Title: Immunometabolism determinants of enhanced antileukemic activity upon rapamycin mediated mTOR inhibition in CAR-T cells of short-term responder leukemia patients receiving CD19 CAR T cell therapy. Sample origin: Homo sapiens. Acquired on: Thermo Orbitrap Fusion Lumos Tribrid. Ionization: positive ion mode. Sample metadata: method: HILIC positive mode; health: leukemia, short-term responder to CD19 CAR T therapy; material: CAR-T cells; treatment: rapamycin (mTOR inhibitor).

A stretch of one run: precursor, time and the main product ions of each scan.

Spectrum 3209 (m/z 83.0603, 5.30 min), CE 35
mz_values = { 42.0337 };
intensity_values = { 100 };

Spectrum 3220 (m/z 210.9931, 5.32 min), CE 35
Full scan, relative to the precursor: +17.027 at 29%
mz_values = { 67.0541,69.0695,81.0443,81.0696,82.0651,95.0604,107.0850,109.1008,193.1325 };
intensity_values = { 76,56,75,65,55,70,62,100,69 };

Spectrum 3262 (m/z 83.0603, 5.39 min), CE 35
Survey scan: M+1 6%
mz_values = { 42.0337 };
intensity_values = { 100 };

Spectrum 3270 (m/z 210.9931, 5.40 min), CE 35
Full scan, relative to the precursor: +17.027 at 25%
mz_values = { 43.0177,55.0541,59.0603,73.9488,81.0695,151.1231,193.1324 };
intensity_values = { 100,70,80,47,54,56,55 };

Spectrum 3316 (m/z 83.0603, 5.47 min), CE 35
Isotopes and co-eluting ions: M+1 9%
mz_values = { 42.0337 };
intensity_values = { 100 };

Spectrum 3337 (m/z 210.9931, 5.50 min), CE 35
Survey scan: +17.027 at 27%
mz_values = { 43.0178,44.9846,55.0540,58.0232,67.0540,69.0696,81.0444,81.0697,104.9543,107.0851,151.1227,163.9765,181.1557,205.7679 };
intensity_values = { 100,44,71,44,62,48,69,83,43,45,55,44,53,42 };

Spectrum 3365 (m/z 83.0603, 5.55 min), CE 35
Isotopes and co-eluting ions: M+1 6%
mz_values = { 42.0337 };
intensity_values = { 100 };

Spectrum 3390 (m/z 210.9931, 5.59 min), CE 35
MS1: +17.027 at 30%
mz_values = { 43.0177,50.0248,66.9948,93.0695,95.0856,138.9793 };
intensity_values = { 73,44,48,49,100,45 };

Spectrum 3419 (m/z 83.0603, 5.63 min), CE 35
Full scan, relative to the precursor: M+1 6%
mz_values = { 42.0337 };
intensity_values = { 100 };

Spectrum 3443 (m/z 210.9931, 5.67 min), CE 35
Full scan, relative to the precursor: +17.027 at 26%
mz_values = { 41.9397,43.0177,55.0541,81.0447,81.0697,95.0854,151.1228,193.1328 };
intensity_values = { 29,100,48,35,45,53,47,47 };

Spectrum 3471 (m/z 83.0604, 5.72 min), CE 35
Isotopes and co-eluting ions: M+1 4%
mz_values = { 42.0337 };
intensity_values = { 100 };

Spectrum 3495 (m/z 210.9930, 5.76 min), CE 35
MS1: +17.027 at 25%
mz_values = { 43.0177,44.9734,55.0541,79.0541,81.0697,193.1341 };
intensity_values = { 100,29,43,38,44,35 };

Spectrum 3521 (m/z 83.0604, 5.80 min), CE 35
mz_values = { 42.0337 };
intensity_values = { 100 };

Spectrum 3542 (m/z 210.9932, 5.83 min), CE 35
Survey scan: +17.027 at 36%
mz_values = { 43.0178,53.0511,55.0542,59.0603,81.0698,95.0852,204.9775 };
intensity_values = { 100,35,42,51,65,79,47 };

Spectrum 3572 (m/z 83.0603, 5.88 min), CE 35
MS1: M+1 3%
mz_values = { 42.0337 };
intensity_values = { 100 };

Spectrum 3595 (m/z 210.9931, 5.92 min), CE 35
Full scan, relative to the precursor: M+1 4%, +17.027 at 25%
mz_values = { 43.0178,52.0262,67.0185,69.0698,81.0697,90.8980,91.0539,95.0853,177.8668,194.9521 };
intensity_values = { 100,37,36,47,71,37,36,57,36,41 };

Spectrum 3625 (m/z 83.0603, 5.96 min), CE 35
mz_values = { 42.0337 };
intensity_values = { 100 };

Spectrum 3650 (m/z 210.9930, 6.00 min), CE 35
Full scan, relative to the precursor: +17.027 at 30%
mz_values = { 43.0177,55.0540,59.0603,67.0541,81.0697,83.0164,95.0853,97.0884,111.8755 };
intensity_values = { 100,58,54,54,57,37,46,39,39 };

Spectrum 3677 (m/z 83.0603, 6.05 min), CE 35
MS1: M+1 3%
mz_values = { 42.0337 };
intensity_values = { 100 };

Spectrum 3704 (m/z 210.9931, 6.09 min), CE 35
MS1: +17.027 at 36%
mz_values = { 43.0177,55.0541,59.0602,67.0541,69.0696,70.0097,70.0648,81.0697,84.0197,95.0852,151.1233,193.1705 };
intensity_values = { 71,85,89,84,58,50,59,100,45,89,56,63 };

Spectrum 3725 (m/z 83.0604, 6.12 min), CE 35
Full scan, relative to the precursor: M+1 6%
mz_values = { 42.0337 };
intensity_values = { 100 };

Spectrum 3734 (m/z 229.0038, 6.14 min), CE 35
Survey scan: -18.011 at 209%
mz_values = { 43.0177,55.0541,57.0697,60.0442,62.0027,67.0541,69.0697,81.0697,95.0853,108.9135,109.1008,127.1447,127.9556,140.1675,145.9662,146.9665,163.9767,187.9771 };
intensity_values = { 59,66,49,100,28,38,36,58,86,28,58,30,52,27,90,44,40,38 };

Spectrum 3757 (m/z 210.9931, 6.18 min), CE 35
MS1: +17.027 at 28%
mz_values = { 43.0177,55.0540,55.9633,56.0493,59.0602,61.0926,67.0538,71.1042,77.0317,77.0896,92.0006,95.0853,107.0855,109.1009,134.9720,151.1223,153.0779,169.0338,177.9816,193.0315 };
intensity_values = { 89,100,36,51,52,42,46,41,42,36,42,81,38,51,47,48,40,38,44,42 };

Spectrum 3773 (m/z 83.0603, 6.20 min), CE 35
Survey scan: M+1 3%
mz_values = { 42.0337 };
intensity_values = { 100 };

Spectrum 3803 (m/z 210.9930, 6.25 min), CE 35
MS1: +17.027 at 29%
mz_values = { 43.0177,55.0540,64.0175,67.0540,79.0541,81.0698,82.0522,107.0853,140.1064,151.1232,171.0477 };
intensity_values = { 100,57,35,48,41,43,44,42,42,42,37 };

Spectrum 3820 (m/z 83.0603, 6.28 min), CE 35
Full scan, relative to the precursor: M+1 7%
mz_values = { 42.0337 };
intensity_values = { 100 };

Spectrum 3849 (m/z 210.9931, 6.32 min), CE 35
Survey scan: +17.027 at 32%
mz_values = { 43.0177,44.0281,46.0226,55.0541,59.0602,69.0606,69.0695,81.0698,95.0490,151.1232,165.9826,193.1325 };
intensity_values = { 100,42,43,56,52,49,46,60,60,58,47,47 };

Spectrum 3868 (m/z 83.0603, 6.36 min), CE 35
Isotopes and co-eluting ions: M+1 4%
mz_values = { 42.0337 };
intensity_values = { 100 };

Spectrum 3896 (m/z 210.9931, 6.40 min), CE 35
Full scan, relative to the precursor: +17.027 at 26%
mz_values = { 43.0177,59.0602,81.0697,91.8593,95.0603,95.0853,104.8679,137.8596,170.1173 };
intensity_values = { 88,73,100,39,46,51,42,39,43 };

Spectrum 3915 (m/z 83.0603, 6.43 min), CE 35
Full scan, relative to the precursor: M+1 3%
mz_values = { 42.0337 };
intensity_values = { 100 };

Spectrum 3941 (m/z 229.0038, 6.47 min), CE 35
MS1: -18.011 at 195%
mz_values = { 43.0177,55.0541,57.0697,60.0442,67.0541,81.0697,85.9452,95.0853,97.1013,109.1009,127.9556,128.9561,139.9787,145.9662,146.9671 };
intensity_values = { 62,47,51,80,37,79,71,100,28,27,67,39,27,93,34 };

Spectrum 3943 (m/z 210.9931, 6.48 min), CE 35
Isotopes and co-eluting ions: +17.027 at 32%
mz_values = { 43.0177,54.0234,55.0541,59.0602,70.0651,81.0445,81.0697,85.9453,94.9036,95.0852,107.0850,137.8494,139.1035,151.1229 };
intensity_values = { 100,27,43,59,44,58,44,38,30,53,35,29,37,39 };

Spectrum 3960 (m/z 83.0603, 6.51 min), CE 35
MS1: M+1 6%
mz_values = { 42.0337 };
intensity_values = { 100 };

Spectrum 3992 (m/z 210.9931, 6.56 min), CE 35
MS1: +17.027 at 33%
mz_values = { 43.0178,55.0540,59.0602,67.0540,79.0541,81.0446,81.0696,82.0526,83.0491,95.0853,117.8514,166.0551 };
intensity_values = { 79,40,100,51,44,36,50,36,30,66,33,33 };

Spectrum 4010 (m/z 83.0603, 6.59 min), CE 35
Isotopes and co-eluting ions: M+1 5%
mz_values = { 42.0337 };
intensity_values = { 100 };

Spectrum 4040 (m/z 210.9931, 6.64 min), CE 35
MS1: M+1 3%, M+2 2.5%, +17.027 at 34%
mz_values = { 41.0385,42.0337,43.0178,50.0205,53.0474,55.0541,56.0784,57.0699,59.0602,67.0541,68.9158,70.9485,77.9047,79.0539,81.0445,81.0696,86.9453,93.0695,95.0854,107.0853,123.0802,134.9722,176.1503,179.2111,187.9955,188.0432,193.1322 };
intensity_values = { 41,32,100,29,34,37,34,38,59,64,40,32,34,36,48,51,32,46,65,37,36,45,30,31,30,35,43 };

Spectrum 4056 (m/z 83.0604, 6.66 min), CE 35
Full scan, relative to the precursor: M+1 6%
mz_values = { 42.0337 };
intensity_values = { 100 };

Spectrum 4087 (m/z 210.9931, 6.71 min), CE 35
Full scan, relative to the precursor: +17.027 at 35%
mz_values = { 41.0384,43.0178,43.0541,48.0529,59.0602,81.0697,95.0603,95.0852,111.0802,158.9728,169.0209 };
intensity_values = { 47,100,45,41,70,92,63,79,55,39,40 };

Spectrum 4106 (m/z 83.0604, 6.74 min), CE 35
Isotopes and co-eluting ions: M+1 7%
mz_values = { 42.0337 };
intensity_values = { 100 };

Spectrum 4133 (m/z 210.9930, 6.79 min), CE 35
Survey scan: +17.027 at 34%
mz_values = { 43.0177,44.0492,55.0540,57.0479,59.0603,61.0019,67.0542,69.0697,70.0649,81.0697,87.1101,93.0695,95.0853,134.9727,193.1334 };
intensity_values = { 100,29,82,27,69,27,33,46,31,47,27,38,63,35,31 };
